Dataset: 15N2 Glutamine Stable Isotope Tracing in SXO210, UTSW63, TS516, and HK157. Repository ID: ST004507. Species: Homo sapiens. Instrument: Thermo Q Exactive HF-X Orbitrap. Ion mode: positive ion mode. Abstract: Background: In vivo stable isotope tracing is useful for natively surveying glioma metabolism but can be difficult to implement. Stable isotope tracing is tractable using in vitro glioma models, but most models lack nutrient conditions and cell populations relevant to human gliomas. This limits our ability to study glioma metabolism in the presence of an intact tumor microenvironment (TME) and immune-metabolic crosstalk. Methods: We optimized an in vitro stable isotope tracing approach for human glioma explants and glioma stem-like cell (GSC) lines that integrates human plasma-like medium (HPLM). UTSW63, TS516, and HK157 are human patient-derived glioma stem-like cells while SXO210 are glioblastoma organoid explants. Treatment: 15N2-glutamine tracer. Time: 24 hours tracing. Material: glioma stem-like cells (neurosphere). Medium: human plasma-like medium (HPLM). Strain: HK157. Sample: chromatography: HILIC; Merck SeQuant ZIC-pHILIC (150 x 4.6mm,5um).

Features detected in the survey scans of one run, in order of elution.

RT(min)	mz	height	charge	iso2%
1.10	732.605	3.6e5	-	-
1.10	487.295	3.5e5	-	-
1.10	118.065	3.5e5	-	-
1.10	747.572	3.4e5	-	-
1.10	760.460	3.4e5	2	-
1.10	105.069	3.3e5	-	-
1.10	542.668	2.7e5	-	-
1.10	586.360	2.6e5	-	-
1.10	771.570	2.6e5	-	-
1.10	557.010	2.4e5	-	-
1.10	224.842	2.3e5	-	-
1.10	572.020	2.3e5	-	-
1.10	119.085	2.2e5	-	-
1.10	353.195	2.0e5	-	-
1.10	601.037	2.0e5	-	-
1.10	804.528	1.9e5	-	-
1.10	740.520	1.8e5	-	-
1.10	764.601	1.7e5	-	-
1.10	645.426	1.7e5	-	-
1.10	812.539	1.3e5	-	-
1.10	300.859	1.2e5	-	-
1.12	738.445	3.2e5	2	-
1.12	672.406	2.5e5	-	-
1.12	727.544	1.8e5	-	-
1.12	782.471	1.8e5	-	-
1.12	551.629	1.8e5	-	-
1.12	368.315	1.6e5	-	-
1.12	783.606	1.6e5	-	-
1.12	379.247	1.6e5	-	-
1.12	259.245	1.5e5	-	-
1.12	272.221	1.4e5	-	-
1.12	584.354	1.3e5	-	-
1.13	694.920	2.8e5	-	-
1.13	527.659	2.4e5	-	-
1.13	371.045	2.2e5	-	-
1.13	250.177	2.2e5	-	-
1.13	454.387	1.9e5	-	-
1.13	357.234	1.3e5	-	-
1.15	104.107	2.8e5	-	-
1.15	421.257	1.6e5	-	-
1.15	374.361	1.2e5	-	-
1.15	904.588	1.0e5	-	-
1.15	377.232	9.8e4	-	-
1.15	522.595	7.3e4	-	-
1.17	328.320	3.0e5	-	-
1.17	672.909	2.0e5	-	-
1.17	520.331	1.9e5	-	-
1.17	399.245	1.6e5	-	-
1.17	601.370	1.4e5	-	-
1.17	606.869	1.3e5	-	-
1.19	242.247	2.1e5	-	-
1.19	628.380	1.9e5	2	-
1.19	372.346	1.5e5	-	-
1.19	465.284	1.2e5	-	-
1.19	134.117	1.1e5	-	-
1.19	74.097	6.3e4	-	-
1.21	272.257	3.6e5	1	-
1.21	258.278	2.9e5	-	-
1.21	200.164	2.1e5	-	-
1.21	332.278	2.0e5	-	-
1.21	123.116	1.8e5	-	-
1.21	599.501	9.8e4	-	-
1.21	78.173	8.7e4	-	-
1.23	564.357	2.0e5	-	-
1.23	692.403	1.6e5	-	-
1.23	83.061	1.6e5	-	-
1.23	292.274	1.4e5	-	-
1.23	131.162	1.3e5	-	-
1.23	402.232	1.3e5	-	-
1.23	824.554	1.2e5	-	-
1.23	302.304	1.2e5	-	-
1.23	424.340	1.2e5	-	-
1.23	483.238	1.0e5	-	-
1.23	696.435	1.0e5	-	-
1.23	251.184	8.9e4	-	-
1.23	93.021	8.7e4	-	-
1.23	761.460	8.4e4	-	-
1.23	286.309	8.1e4	-	-
1.25	290.276	9.0e4	-	-
1.25	351.248	7.4e4	-	-
1.27	476.305	2.6e5	-	-
1.27	604.351	1.2e5	-	-
1.27	87.044	7.1e4	-	-
1.29	388.392	3.2e5	-	-
1.29	289.256	9.7e4	-	-
1.29	360.487	9.7e4	-	-
1.29	123.080	9.2e4	-	-
1.29	90.055	8.3e4	-	-
1.29	722.510	6.0e4	-	-
1.31	90.090	1.1e5	-	-
1.31	399.357	1.1e5	-	-
1.31	244.226	5.8e4	-	-
1.32	135.101	3.6e5	-	-
1.32	432.278	3.4e5	-	-
1.32	216.195	1.4e5	-	-
1.32	358.206	1.3e5	-	-
1.32	231.250	1.3e5	-	-
1.32	263.080	1.2e5	-	-
1.32	158.117	9.8e4	-	-
1.34	371.226	1.6e5	-	-
